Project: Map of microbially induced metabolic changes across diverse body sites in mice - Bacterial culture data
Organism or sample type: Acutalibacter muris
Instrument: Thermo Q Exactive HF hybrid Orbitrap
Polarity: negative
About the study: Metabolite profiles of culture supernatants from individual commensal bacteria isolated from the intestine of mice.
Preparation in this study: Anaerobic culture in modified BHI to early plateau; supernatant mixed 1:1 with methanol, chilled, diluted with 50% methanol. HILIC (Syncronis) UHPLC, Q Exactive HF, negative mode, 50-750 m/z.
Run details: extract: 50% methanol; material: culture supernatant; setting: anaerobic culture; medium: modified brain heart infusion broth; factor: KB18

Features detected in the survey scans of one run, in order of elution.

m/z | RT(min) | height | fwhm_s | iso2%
352.085 | 7.17 | 3.4e4 | 34 | -
298.176 | 7.17 | 1.1e4 | 13 | -
113.008 | 7.18 | 6.5e4 | 3 | -
318.148 | 7.18 | 2.7e4 | 7 | -
239.103 | 7.18 | 1.9e4 | 5 | -
331.106 | 7.19 | 1.1e5 | 16 | -
331.103 | 7.19 | 6.3e4 | 16 | -
420.072 | 7.19 | 3.4e4 | 29 | -
364.186 | 7.19 | 2.8e4 | 6 | -
482.051 | 7.19 | 2.1e4 | 26 | -
286.103 | 7.22 | 1.3e4 | 5 | -
249.807 | 7.24 | 6.5e4 | 13 | -
113.007 | 7.24 | 6.4e4 | 7 | -
261.123 | 7.24 | 4.5e4 | 4 | -
318.736 | 7.24 | 2.5e4 | 14 | -
112.977 | 7.24 | 1.3e4 | 3 | -
226.801 | 7.25 | 5.2e4 | 15 | -
351.040 | 7.25 | 5.1e4 | 6 | -
402.116 | 7.25 | 3.4e4 | 4 | -
414.064 | 7.25 | 2.9e4 | 38 | -
500.206 | 7.25 | 2.4e4 | 3 | -
419.028 | 7.25 | 2.1e4 | 6 | -
185.056 | 7.25 | 2.0e4 | 7 | -
305.035 | 7.25 | 1.8e4 | 6 | -
299.027 | 7.25 | 1.6e4 | 6 | -
320.160 | 7.25 | 1.3e4 | 4 | -
384.173 | 7.25 | 1.3e4 | 6 | -
238.130 | 7.25 | 1.1e4 | 4 | -
159.869 | 7.27 | 1.1e5 | 14 | -
316.186 | 7.27 | 6.7e4 | 6 | -
470.223 | 7.27 | 1.4e4 | 6 | -
90.009 | 7.27 | 1.1e4 | 62 | -
192.928 | 7.28 | 3.8e4 | 7 | -
191.928 | 7.28 | 1.6e4 | 38 | -
316.737 | 7.29 | 5.6e4 | 14 | -
144.943 | 7.29 | 2.8e4 | 40 | -
391.197 | 7.29 | 2.1e4 | 4 | -
277.118 | 7.29 | 2.0e4 | 7 | -
400.086 | 7.29 | 1.7e4 | 31 | -
102.948 | 7.30 | 9.1e4 | 25 | -
113.007 | 7.30 | 5.7e4 | 17 | -
188.932 | 7.30 | 4.5e4 | 40 | -
521.184 | 7.30 | 4.2e4 | 7 | -
333.030 | 7.30 | 2.3e4 | 6 | -
357.213 | 7.30 | 1.5e4 | 7 | -
265.043 | 7.30 | 1.4e4 | 6 | -
311.048 | 7.31 | 4.6e4 | 6 | -
85.999 | 7.31 | 1.3e4 | 47 | -
105.989 | 7.33 | 6.7e4 | 53 | -
358.197 | 7.33 | 5.7e4 | 7 | -
112.963 | 7.33 | 5.6e4 | 10 | -
105.960 | 7.33 | 4.4e4 | 36 | -
372.212 | 7.33 | 3.6e4 | 5 | -
431.228 | 7.33 | 2.7e4 | 9 | -
300.134 | 7.33 | 2.0e4 | 5 | -
354.163 | 7.34 | 4.0e4 | 5 | -
240.098 | 7.34 | 1.3e4 | 4 | -
430.027 | 7.34 | 1.1e4 | 28 | -
599.317 | 7.34 | 1.1e4 | 8 | -
102.948 | 7.35 | 9.1e4 | 15 | -
192.928 | 7.35 | 4.2e4 | 11 | -
160.841 | 7.35 | 2.7e4 | 4 | -
162.838 | 7.35 | 2.3e4 | 4 | -
318.148 | 7.36 | 1.6e4 | 5 | -
299.121 | 7.38 | 3.7e4 | 8 | -
146.082 | 7.38 | 3.3e4 | 6 | -
303.095 | 7.39 | 5.8e4 | 5 | -
252.045 | 7.39 | 2.4e4 | 5 | -
333.074 | 7.39 | 2.3e4 | 4 | -
329.988 | 7.39 | 2.1e4 | 6 | -
272.160 | 7.39 | 1.7e4 | 6 | -
348.158 | 7.39 | 1.5e4 | 10 | -
342.177 | 7.39 | 1.3e4 | 5 | -
320.032 | 7.39 | 1.1e4 | 5 | -
279.134 | 7.40 | 8.8e4 | 5 | -
255.131 | 7.40 | 5.8e4 | 6 | -
156.063 | 7.40 | 2.0e4 | 8 | -
140.985 | 7.40 | 1.7e4 | 23 | -
347.121 | 7.40 | 1.3e4 | 5 | -
303.166 | 7.40 | 1.2e4 | 5 | -
257.161 | 7.40 | 1.2e4 | 5 | -
287.955 | 7.40 | 1.1e4 | 8 | -
383.121 | 7.41 | 9.0e4 | 4 | -
84.990 | 7.41 | 8.5e4 | 19 | -
465.171 | 7.41 | 5.4e4 | 5 | -
332.014 | 7.41 | 5.3e4 | 5 | -
384.027 | 7.41 | 5.0e4 | 5 | -
325.995 | 7.41 | 4.4e4 | 6 | 10
61.988 | 7.41 | 3.9e4 | 14 | -
238.024 | 7.41 | 2.8e4 | 5 | -
202.048 | 7.41 | 2.3e4 | 5 | -
270.035 | 7.41 | 2.3e4 | 5 | -
400.001 | 7.41 | 2.0e4 | 5 | -
452.014 | 7.41 | 1.8e4 | 5 | -
451.108 | 7.41 | 1.4e4 | 4 | -
286.956 | 7.41 | 1.2e4 | 7 | -
228.084 | 7.41 | 1.2e4 | 10 | -
119.975 | 7.41 | 1.2e4 | 9 | -
397.068 | 7.41 | 1.1e4 | 5 | -
153.031 | 7.43 | 2.2e4 | 3 | -
289.955 | 7.43 | 1.8e4 | 7 | -
142.981 | 7.43 | 1.6e4 | 7 | -
533.158 | 7.43 | 1.5e4 | 5 | -
347.977 | 7.43 | 1.2e4 | 6 | -
274.118 | 7.43 | 1.2e4 | 5 | -
320.160 | 7.44 | 9.6e4 | 5 | -
135.970 | 7.44 | 4.3e4 | 41 | -
103.003 | 7.45 | 1.4e4 | 22 | -
560.273 | 7.45 | 1.3e4 | 11 | -
388.147 | 7.45 | 1.2e4 | 5 | -
398.189 | 7.46 | 3.0e4 | 9 | -
184.072 | 7.46 | 2.6e4 | 5 | -
350.170 | 7.46 | 2.1e4 | 5 | -
286.103 | 7.46 | 2.0e4 | 5 | -
297.144 | 7.46 | 1.7e4 | 4 | -
341.107 | 7.46 | 1.4e4 | 11 | -
181.071 | 7.46 | 1.3e4 | 14 | -
401.239 | 7.46 | 1.2e4 | 6 | -
545.280 | 7.48 | 2.1e4 | 8 | -
331.103 | 7.49 | 6.5e4 | 3 | -
213.123 | 7.49 | 4.5e4 | 10 | -
84.009 | 7.49 | 1.8e4 | 17 | -
240.098 | 7.49 | 1.3e4 | 4 | -
369.224 | 7.49 | 1.2e4 | 4 | -
153.031 | 7.50 | 3.7e4 | 4 | -
595.271 | 7.50 | 2.6e4 | 7 | -
587.266 | 7.50 | 2.2e4 | 6 | -
387.113 | 7.50 | 1.4e4 | 11 | -
288.122 | 7.50 | 1.3e4 | 5 | -
265.118 | 7.51 | 9.3e4 | 5 | -
134.865 | 7.51 | 7.2e4 | 10 | -
146.923 | 7.51 | 3.1e4 | 69 | -
333.105 | 7.51 | 1.4e4 | 4 | -
469.115 | 7.51 | 1.2e4 | 6 | -
401.128 | 7.53 | 1.1e5 | 5 | -
134.864 | 7.53 | 1.0e5 | 25 | -
136.862 | 7.53 | 4.5e4 | 10 | -
192.928 | 7.53 | 3.8e4 | 45 | -
245.095 | 7.53 | 2.8e4 | 6 | -
457.192 | 7.53 | 1.4e4 | 5 | -
373.004 | 7.54 | 6.0e4 | 3 | -
111.020 | 7.54 | 3.3e4 | 4 | -
166.054 | 7.55 | 8.6e4 | 68 | -
284.098 | 7.55 | 5.1e4 | 41 | -
372.212 | 7.55 | 3.2e4 | 8 | -
304.132 | 7.55 | 2.7e4 | 4 | -
585.302 | 7.55 | 1.1e4 | 7 | -
298.176 | 7.56 | 1.2e4 | 5 | -
328.044 | 7.58 | 1.0e5 | 4 | -
291.145 | 7.58 | 3.7e4 | 5 | -
392.181 | 7.58 | 2.7e4 | 5 | -
337.150 | 7.58 | 2.6e4 | 5 | -
210.124 | 7.58 | 2.5e4 | 5 | -
274.176 | 7.59 | 3.8e4 | 5 | -
396.031 | 7.59 | 1.4e4 | 5 | -
249.807 | 7.60 | 6.8e4 | 8 | -
193.072 | 7.60 | 4.0e4 | 4 | -
332.107 | 7.60 | 1.8e4 | 44 | -
561.276 | 7.60 | 1.4e4 | 3 | -
749.348 | 7.62 | 3.4e4 | 26 | -
113.009 | 7.62 | 3.1e4 | 5 | -
123.911 | 7.62 | 1.7e4 | 6 | -
524.253 | 7.62 | 1.4e4 | 4 | -
536.882 | 7.62 | 1.2e4 | 9 | -
121.913 | 7.63 | 4.4e4 | 27 | -
210.087 | 7.63 | 4.2e4 | 5 | -
452.921 | 7.63 | 4.1e4 | 9 | -
344.181 | 7.63 | 3.4e4 | 5 | -
400.907 | 7.63 | 2.4e4 | 11 | -
520.908 | 7.63 | 2.0e4 | 9 | -
429.233 | 7.63 | 1.6e4 | 5 | -
470.223 | 7.63 | 1.6e4 | 9 | -
409.244 | 7.63 | 1.5e4 | 6 | -
588.895 | 7.63 | 1.1e4 | 9 | -
265.118 | 7.64 | 9.7e4 | 5 | -
384.933 | 7.64 | 7.2e4 | 10 | -
112.963 | 7.64 | 6.1e4 | 6 | -
554.231 | 7.64 | 2.2e4 | 7 | -
468.894 | 7.64 | 1.7e4 | 11 | -
333.105 | 7.64 | 1.4e4 | 5 | -
611.265 | 7.64 | 1.2e4 | 4 | -
591.237 | 7.64 | 1.2e4 | 7 | -
112.977 | 7.64 | 1.1e4 | 9 | -
523.250 | 7.65 | 8.1e4 | 7 | -
272.160 | 7.65 | 7.4e4 | 5 | -
332.920 | 7.65 | 4.3e4 | 13 | -
628.261 | 7.65 | 3.6e4 | 5 | -
184.072 | 7.65 | 2.6e4 | 8 | -
181.976 | 7.65 | 1.3e4 | 11 | -
112.995 | 7.65 | 1.1e4 | 16 | -
114.989 | 7.67 | 8.1e4 | 21 | -
516.247 | 7.67 | 7.1e4 | 6 | 5
182.043 | 7.67 | 3.7e4 | 5 | -
586.285 | 7.67 | 1.5e4 | 6 | -
257.077 | 7.68 | 6.9e4 | 5 | -
113.007 | 7.68 | 6.4e4 | 19 | -
114.055 | 7.68 | 5.4e4 | 5 | -
259.985 | 7.68 | 1.1e4 | 5 | -
350.170 | 7.68 | 1.1e4 | 5 | -
553.228 | 7.69 | 7.8e4 | 14 | 4
84.990 | 7.69 | 4.5e4 | 4 | -
401.239 | 7.69 | 1.9e4 | 5 | -
621.215 | 7.69 | 1.2e4 | 11 | -
226.130 | 7.70 | 4.9e4 | 3 | -
657.323 | 7.70 | 3.4e4 | 14 | 7
357.213 | 7.70 | 3.0e4 | 5 | -
302.171 | 7.70 | 2.5e4 | 8 | -
371.228 | 7.70 | 1.4e4 | 11 | -
629.328 | 7.70 | 1.3e4 | 5 | -
391.069 | 7.70 | 1.2e4 | 5 | -
112.993 | 7.70 | 1.2e4 | 10 | -
274.118 | 7.72 | 4.5e4 | 4 | -
323.082 | 7.72 | 3.8e4 | 5 | -
387.223 | 7.72 | 1.7e4 | 5 | -
397.205 | 7.72 | 1.5e4 | 4 | -
271.069 | 7.72 | 1.4e4 | 5 | -
143.118 | 7.72 | 1.1e4 | 6 | -
219.080 | 7.74 | 1.0e5 | 5 | -
156.077 | 7.74 | 8.3e4 | 4 | -
447.223 | 7.74 | 2.1e4 | 8 | -
415.197 | 7.74 | 1.5e4 | 7 | -
287.067 | 7.74 | 1.4e4 | 4 | -
359.132 | 7.74 | 1.4e4 | 5 | -
283.053 | 7.74 | 1.1e4 | 5 | -
215.066 | 7.75 | 8.5e4 | 5 | -
284.160 | 7.75 | 6.8e4 | 6 | -
289.079 | 7.75 | 5.5e4 | 5 | -
470.187 | 7.75 | 3.8e4 | 5 | -
461.271 | 7.75 | 3.7e4 | 4 | -
113.008 | 7.75 | 2.9e4 | 8 | -
243.061 | 7.77 | 5.0e4 | 5 | -
228.098 | 7.77 | 3.2e4 | 5 | -
328.186 | 7.77 | 2.8e4 | 5 | -
588.195 | 7.77 | 2.8e4 | 5 | -
312.116 | 7.77 | 2.1e4 | 5 | -
193.072 | 7.77 | 2.0e4 | 5 | -
353.092 | 7.77 | 1.7e4 | 8 | -
237.098 | 7.77 | 1.7e4 | 5 | -
286.109 | 7.77 | 1.1e4 | 8 | -
299.121 | 7.78 | 1.2e5 | 5 | -
277.118 | 7.78 | 9.8e4 | 4 | -
113.007 | 7.78 | 3.1e4 | 11 | -
309.132 | 7.78 | 3.0e4 | 5 | -
358.171 | 7.78 | 2.6e4 | 5 | -
363.187 | 7.78 | 2.3e4 | 5 | -
243.145 | 7.78 | 2.1e4 | 5 | -
401.067 | 7.78 | 2.0e4 | 5 | -
332.138 | 7.78 | 1.8e4 | 5 | -
505.297 | 7.78 | 1.7e4 | 3 | -
491.281 | 7.78 | 1.3e4 | 5 | -
345.105 | 7.78 | 1.3e4 | 3 | -
367.108 | 7.78 | 1.2e4 | 5 | -
311.129 | 7.78 | 1.2e4 | 5 | -
363.177 | 7.79 | 8.0e4 | 4 | -
358.197 | 7.79 | 7.5e4 | 4 | -
409.182 | 7.79 | 3.2e4 | 4 | -
523.213 | 7.79 | 1.5e4 | 5 | -
408.176 | 7.79 | 1.3e4 | 5 | -
376.153 | 7.79 | 1.1e4 | 4 | -
258.145 | 7.80 | 9.0e4 | 4 | -
272.160 | 7.80 | 4.1e4 | 4 | -
615.312 | 7.80 | 2.2e4 | 5 | -
511.215 | 7.80 | 2.1e4 | 4 | -
319.090 | 7.80 | 1.8e4 | 6 | -
123.911 | 7.80 | 1.7e4 | 8 | -
373.207 | 7.80 | 1.4e4 | 5 | -
380.181 | 7.80 | 1.3e4 | 4 | -
278.113 | 7.83 | 3.1e4 | 4 | -
173.092 | 7.83 | 2.6e4 | 4 | -
357.213 | 7.83 | 2.5e4 | 4 | -
366.163 | 7.83 | 2.1e4 | 4 | -
304.129 | 7.83 | 2.1e4 | 5 | -
563.174 | 7.83 | 1.3e4 | 5 | -
287.067 | 7.84 | 9.3e4 | 4 | -
495.187 | 7.84 | 8.0e4 | 5 | 4
323.082 | 7.84 | 3.5e4 | 5 | -
383.228 | 7.84 | 2.6e4 | 17 | -
271.069 | 7.84 | 1.9e4 | 4 | -
188.105 | 7.84 | 1.8e4 | 4 | -
215.103 | 7.84 | 1.7e4 | 7 | -
384.173 | 7.84 | 1.6e4 | 4 | -
391.069 | 7.84 | 1.1e4 | 4 | -
143.118 | 7.86 | 1.8e4 | 4 | -
358.124 | 7.86 | 1.6e4 | 5 | -
314.134 | 7.87 | 2.4e4 | 6 | -
279.097 | 7.88 | 5.1e4 | 4 | -
228.797 | 7.88 | 1.7e4 | 10 | -
363.187 | 7.88 | 1.5e4 | 4 | -
260.103 | 7.88 | 1.3e4 | 3 | -
540.229 | 7.88 | 1.2e4 | 4 | -
415.218 | 7.89 | 2.0e4 | 6 | -
390.213 | 7.89 | 1.7e4 | 4 | -
336.155 | 7.89 | 1.7e4 | 6 | -
281.110 | 7.91 | 4.6e4 | 4 | -
316.132 | 7.91 | 1.7e4 | 4 | -
531.258 | 7.91 | 1.6e4 | 3 | -
249.090 | 7.92 | 1.0e5 | 7 | -
643.310 | 7.92 | 5.7e4 | 5 | -
317.077 | 7.92 | 1.3e4 | 7 | -
486.255 | 7.92 | 1.1e4 | 4 | -
112.963 | 7.93 | 3.3e4 | 10 | -
292.129 | 7.93 | 2.7e4 | 4 | -
226.799 | 7.93 | 2.6e4 | 20 | -
356.181 | 7.93 | 2.4e4 | 6 | -
316.113 | 7.93 | 2.3e4 | 5 | -
439.218 | 7.93 | 1.1e4 | 8 | -
331.106 | 7.94 | 1.1e5 | 10 | -
512.270 | 7.94 | 8.5e4 | 4 | -
324.080 | 7.94 | 3.5e4 | 5 | -
98.906 | 7.94 | 2.3e4 | 15 | -
273.087 | 7.94 | 1.7e4 | 5 | -
421.207 | 7.94 | 1.6e4 | 2 | -
123.911 | 7.94 | 1.4e4 | 5 | -
327.129 | 7.94 | 1.4e4 | 3 | -
408.176 | 7.94 | 1.3e4 | 3 | -
293.113 | 7.96 | 1.0e5 | 3 | -
134.865 | 7.96 | 9.0e4 | 10 | -
270.145 | 7.96 | 6.4e4 | 4 | -
136.862 | 7.96 | 5.6e4 | 10 | -
98.971 | 7.96 | 3.8e4 | 33 | -
343.197 | 7.96 | 2.4e4 | 4 | -
644.338 | 7.96 | 2.3e4 | 5 | -
341.181 | 7.96 | 2.1e4 | 13 | -
136.861 | 7.96 | 1.7e4 | 8 | -
346.142 | 7.96 | 1.6e4 | 5 | -
326.132 | 7.96 | 1.4e4 | 4 | -
444.244 | 7.96 | 1.1e4 | 4 | -
687.417 | 7.97 | 5.8e4 | 7 | 9
468.280 | 7.97 | 4.2e4 | 7 | -
260.103 | 7.97 | 2.7e4 | 3 | -
113.007 | 7.97 | 2.2e4 | 7 | -
319.089 | 7.97 | 1.9e4 | 4 | -
370.158 | 7.97 | 1.2e4 | 4 | -
242.077 | 7.98 | 8.3e4 | 5 | -
400.218 | 7.98 | 5.0e4 | 3 | -
206.102 | 7.98 | 4.9e4 | 5 | -
314.171 | 7.98 | 4.6e4 | 4 | -
378.176 | 7.98 | 4.2e4 | 4 | -
544.242 | 7.98 | 3.4e4 | 4 | -
320.127 | 7.98 | 2.3e4 | 3 | -
212.114 | 7.98 | 2.2e4 | 3 | -
146.082 | 7.98 | 1.7e4 | 5 | -
408.080 | 7.98 | 1.6e4 | 16 | -
313.100 | 7.98 | 1.4e4 | 5 | -
696.391 | 7.98 | 1.1e4 | 5 | -
479.212 | 7.98 | 1.1e4 | 2 | -
626.313 | 7.99 | 4.3e4 | 3 | -
129.103 | 7.99 | 2.0e4 | 3 | -
309.066 | 7.99 | 1.5e4 | 3 | -
313.114 | 7.99 | 1.2e4 | 4 | -
314.132 | 8.01 | 3.7e4 | 3 | -
344.181 | 8.01 | 3.7e4 | 7 | -
322.139 | 8.01 | 1.7e4 | 5 | -
400.168 | 8.01 | 1.6e4 | 3 | -
324.166 | 8.01 | 1.6e4 | 3 | -
349.097 | 8.01 | 1.4e4 | 5 | -
255.134 | 8.01 | 1.1e4 | 86 | -
284.160 | 8.02 | 2.9e4 | 3 | -
386.119 | 8.02 | 1.9e4 | 3 | -
672.234 | 8.02 | 1.7e4 | 5 | -
602.281 | 8.03 | 8.1e4 | 8 | -
343.197 | 8.03 | 7.5e4 | 3 | -
230.113 | 8.03 | 7.2e4 | 3 | -
358.158 | 8.03 | 7.1e4 | 5 | -
385.207 | 8.03 | 6.3e4 | 6 | -
230.063 | 8.03 | 5.6e4 | 5 | -
229.079 | 8.03 | 4.9e4 | 4 | -
290.113 | 8.03 | 3.9e4 | 3 | -
357.213 | 8.03 | 3.8e4 | 3 | -
254.025 | 8.03 | 3.3e4 | 5 | -
158.043 | 8.03 | 2.4e4 | 5 | -
112.963 | 8.03 | 1.9e4 | 12 | -
202.011 | 8.03 | 1.9e4 | 5 | -
413.239 | 8.03 | 1.7e4 | 8 | -
225.048 | 8.03 | 1.5e4 | 4 | -
218.115 | 8.03 | 1.4e4 | 5 | -
331.140 | 8.03 | 1.4e4 | 3 | -
72.009 | 8.03 | 1.4e4 | 4 | -
286.077 | 8.03 | 1.3e4 | 22 | -
363.176 | 8.03 | 1.2e4 | 8 | -
322.012 | 8.03 | 1.1e4 | 4 | -
352.148 | 8.03 | 1.1e4 | 5 | -
223.083 | 8.04 | 1.2e5 | 3 | -
281.113 | 8.04 | 8.7e4 | 3 | -
327.116 | 8.04 | 7.1e4 | 5 | -
156.027 | 8.04 | 5.8e4 | 3 | -
271.090 | 8.04 | 5.3e4 | 3 | -
193.072 | 8.04 | 5.2e4 | 3 | -
397.218 | 8.04 | 4.8e4 | 3 | -
630.297 | 8.04 | 4.5e4 | 3 | -
718.373 | 8.04 | 3.7e4 | 4 | -
315.166 | 8.04 | 2.8e4 | 5 | -
342.140 | 8.04 | 2.8e4 | 3 | -
522.291 | 8.04 | 1.2e4 | 5 | -
401.202 | 8.06 | 1.2e4 | 9 | -
476.150 | 8.06 | 1.1e4 | 5 | -
292.129 | 8.07 | 9.2e4 | 3 | -
472.239 | 8.07 | 5.4e4 | 4 | -
278.113 | 8.07 | 5.2e4 | 3 | -
548.245 | 8.07 | 3.3e4 | 3 | -
